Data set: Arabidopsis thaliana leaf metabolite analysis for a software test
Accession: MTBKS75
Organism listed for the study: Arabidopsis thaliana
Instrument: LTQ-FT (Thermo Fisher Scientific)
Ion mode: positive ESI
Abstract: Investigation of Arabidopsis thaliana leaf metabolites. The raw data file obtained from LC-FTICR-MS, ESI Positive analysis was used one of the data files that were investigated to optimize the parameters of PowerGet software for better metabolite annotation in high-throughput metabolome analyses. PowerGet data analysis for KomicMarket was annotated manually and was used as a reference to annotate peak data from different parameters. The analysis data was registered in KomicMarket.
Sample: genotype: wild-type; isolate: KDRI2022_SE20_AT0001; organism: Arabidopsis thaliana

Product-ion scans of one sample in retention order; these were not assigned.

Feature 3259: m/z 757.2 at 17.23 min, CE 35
strong (>30%): 303.0 449.0 595.2
medium (5-30%): 560.1 576.2 577.2 594.3 610.9 709.5 721.3 739.1
weak (<5%): 490.9 575.1

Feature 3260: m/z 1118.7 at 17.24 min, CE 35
strong (>30%): 809.9 832.3 833.1 946.6 983.4 1002.3 1022.8 1024.3 1083.6 1085.1
medium (5-30%): 852.8 956.8 969.2 1023.4 1035.2 1088.2

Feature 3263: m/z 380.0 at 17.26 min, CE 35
strong (>30%): 311.9

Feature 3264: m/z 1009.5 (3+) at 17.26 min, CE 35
strong (>30%): 810.0 1100.9 1101.7 1150.8 1207.8 1271.8 1294.5 1408.5 1618.8 1619.9
medium (5-30%): 372.0 484.3 485.0 490.3 583.3 801.4 826.4 827.3 848.6 864.3 886.2 924.4 979.5 993.5 994.7 1091.8 1122.4 1151.6 1199.4 1208.6 1223.5 1224.5 1295.5 1393.6 1394.7 1426.9

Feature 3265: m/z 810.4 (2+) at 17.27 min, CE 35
strong (>30%): 680.0 736.5
medium (5-30%): 665.8 666.5 680.8 722.6 727.9 737.5 788.1 793.1 994.4 1065.4 1164.5 1165.6 1221.6
weak (<5%): 801.7 1222.6

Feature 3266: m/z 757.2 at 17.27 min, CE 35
strong (>30%): 303.1 449.0 595.3 610.9
medium (5-30%): 353.2 397.0 413.1 465.0 560.3 575.1 576.2 577.2 594.6 662.5 690.8 712.8 738.7 739.4
weak (<5%): 337.2 345.2 609.2 641.4 738.0 745.5

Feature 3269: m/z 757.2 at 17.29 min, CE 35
strong (>30%): 303.1 449.0 595.2 610.9
medium (5-30%): 337.1 465.1 490.2 491.1 576.2 577.2 596.3 623.3 625.5 693.7 695.0 711.0 739.1 744.9 747.1
weak (<5%): 352.0 358.6 473.3 559.2 592.9

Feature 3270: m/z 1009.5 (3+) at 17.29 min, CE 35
strong (>30%): 809.7 810.4 1101.2 1208.1 1271.9 1294.5 1618.9 1619.8
medium (5-30%): 372.1 484.0 485.0 690.4 777.2 826.3 859.1 860.1 864.4 886.2 924.4 993.5 1102.0 1122.5 1150.7 1151.5 1198.8 1207.5 1208.8 1223.4 1295.6 1309.6 1393.7 1394.6 1408.6 1409.5 1426.5 1427.3

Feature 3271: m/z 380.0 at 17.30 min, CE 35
strong (>30%): 311.9

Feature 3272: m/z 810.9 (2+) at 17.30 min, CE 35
strong (>30%): 680.0 736.5
medium (5-30%): 666.0 680.9 722.5 737.3 788.1 793.1 1065.4 1164.5 1165.6 1221.5 1222.5

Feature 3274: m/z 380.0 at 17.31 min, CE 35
strong (>30%): 311.9

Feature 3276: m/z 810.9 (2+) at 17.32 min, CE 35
strong (>30%): 680.0 736.3 736.9
medium (5-30%): 308.2 665.9 666.5 680.9 722.3 723.0 727.5 787.8 788.4 793.4 994.5 1065.5 1066.5 1164.5 1165.5 1221.6 1222.5
weak (<5%): 792.8 801.6

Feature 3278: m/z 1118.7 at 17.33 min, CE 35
strong (>30%): 831.7 906.7 990.3 1072.3 1088.6 1100.7
medium (5-30%): 443.3 581.1 758.5 762.5 767.3 788.5 790.7 796.8 832.3 893.1 912.2 922.3 938.7 970.4 1013.7 1074.6 1082.1

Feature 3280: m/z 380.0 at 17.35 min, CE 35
strong (>30%): 312.0
medium (5-30%): 311.3

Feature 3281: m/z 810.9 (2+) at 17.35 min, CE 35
strong (>30%): 680.1 736.3 737.0
medium (5-30%): 666.0 722.6 727.3 728.1 788.1 792.7 793.5 801.7 994.5 1065.5 1066.5 1164.5 1165.5 1221.5 1222.5
weak (<5%): 308.1 456.1

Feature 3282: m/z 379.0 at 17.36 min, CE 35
strong (>30%): 310.0 311.0

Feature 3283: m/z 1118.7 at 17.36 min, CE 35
strong (>30%): 659.9 743.3 816.0 831.2 956.4 1012.8 1056.2 1074.6 1082.2
medium (5-30%): 610.4 643.0 651.2 771.3 780.2 822.2 832.3 834.9 903.0 909.0 934.2 948.2 979.9 1085.7 1100.3

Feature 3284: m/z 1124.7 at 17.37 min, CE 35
strong (>30%): 1065.6 1066.6
medium (5-30%): 995.5 1105.6 1106.6
weak (<5%): 994.6 1038.6

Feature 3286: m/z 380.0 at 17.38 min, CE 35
strong (>30%): 311.9
medium (5-30%): 310.0 311.1

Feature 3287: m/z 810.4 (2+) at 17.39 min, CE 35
strong (>30%): 680.0 736.5
medium (5-30%): 666.0 680.9 722.5 727.6 737.5 788.1 793.2 1065.4 1164.5 1165.5 1221.6 1222.6
weak (<5%): 801.5 994.4 1066.5

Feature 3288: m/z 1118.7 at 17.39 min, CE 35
strong (>30%): 411.4 481.0 694.7 759.5 839.3 877.6 901.0 938.3 984.5 988.3 1056.3 1082.1 1098.2 1100.4
medium (5-30%): 433.2 522.3 663.4 733.1 841.7 857.5 956.1 1002.1 1074.9 1098.8

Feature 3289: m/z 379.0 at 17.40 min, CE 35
strong (>30%): 310.1 310.9

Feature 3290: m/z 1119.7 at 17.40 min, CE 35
strong (>30%): 911.1 984.7 1101.3 1102.4
medium (5-30%): 376.9 710.3 729.3 771.2 775.3 884.8 939.6 957.1 1056.3

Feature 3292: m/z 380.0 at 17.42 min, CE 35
strong (>30%): 311.9

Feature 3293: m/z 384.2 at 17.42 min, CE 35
strong (>30%): 315.4 316.1 339.1 345.8 366.0 367.0 374.8 375.8
medium (5-30%): 120.2 132.4 186.9 205.0 233.4 245.1 248.2 251.6 269.3 300.1 303.4 304.3 318.4 321.1 322.3 323.8 325.1 338.2 342.7 347.0 348.5 352.3 355.8 360.5 361.7 362.8 368.8 377.7

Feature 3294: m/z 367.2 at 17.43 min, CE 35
strong (>30%): 348.3 349.0
medium (5-30%): 201.0 203.3 205.2 231.2 249.0 305.0 312.3 321.3 330.3 331.3
weak (<5%): 230.6 248.4

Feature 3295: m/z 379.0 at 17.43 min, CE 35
strong (>30%): 310.1 311.0

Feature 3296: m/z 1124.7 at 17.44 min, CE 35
strong (>30%): 1065.6 1066.6
medium (5-30%): 995.6 1105.7 1106.6
weak (<5%): 994.6 1096.6

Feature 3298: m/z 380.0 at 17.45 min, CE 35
strong (>30%): 311.9

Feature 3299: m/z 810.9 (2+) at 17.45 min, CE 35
strong (>30%): 679.7 736.5
medium (5-30%): 666.0 680.4 722.6 737.4 787.8 788.5 793.2 994.4 1065.5 1164.5 1165.5 1221.5
weak (<5%): 1066.5 1222.6

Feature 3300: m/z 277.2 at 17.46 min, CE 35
strong (>30%): 260.2
medium (5-30%): 114.3 115.3 217.2 218.2
weak (<5%): 235.2

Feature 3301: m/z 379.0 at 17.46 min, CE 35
strong (>30%): 310.0 310.9

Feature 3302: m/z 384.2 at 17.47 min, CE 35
strong (>30%): 366.0 366.9 375.2
medium (5-30%): 120.2 222.0 252.1 254.7 265.3 268.1 269.2 294.1 302.8 314.0 315.4 316.0 318.3 319.9 321.2 338.0 339.3 340.1 341.1 342.5 346.2 348.1 354.0 363.0 373.0
weak (<5%): 229.4 296.4 312.2 361.9

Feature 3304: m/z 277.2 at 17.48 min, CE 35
strong (>30%): 260.2
medium (5-30%): 114.3 115.3 217.1 218.1
weak (<5%): 235.2

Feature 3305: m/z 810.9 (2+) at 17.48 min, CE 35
strong (>30%): 680.0 736.5
medium (5-30%): 666.0 722.5 737.4 788.2 793.1 801.6 1065.5 1164.4 1165.5 1221.6
weak (<5%): 681.0 727.5 1222.6

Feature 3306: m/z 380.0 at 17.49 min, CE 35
strong (>30%): 311.9
medium (5-30%): 311.1
weak (<5%): 310.0

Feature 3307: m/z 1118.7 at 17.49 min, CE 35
strong (>30%): 538.4 889.8 1082.6 1100.2
medium (5-30%): 446.9 507.2 537.2 681.3 745.1 748.0 777.3 804.2 861.0 868.5 903.0 938.1 1055.8 1083.2

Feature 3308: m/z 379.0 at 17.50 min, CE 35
strong (>30%): 309.9 310.9

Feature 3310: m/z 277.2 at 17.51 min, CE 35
strong (>30%): 260.1
medium (5-30%): 114.2 115.3 217.2 218.1

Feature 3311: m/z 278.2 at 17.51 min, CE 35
strong (>30%): 260.1 261.2
medium (5-30%): 114.3 115.2 217.2 218.2
weak (<5%): 219.2 236.2
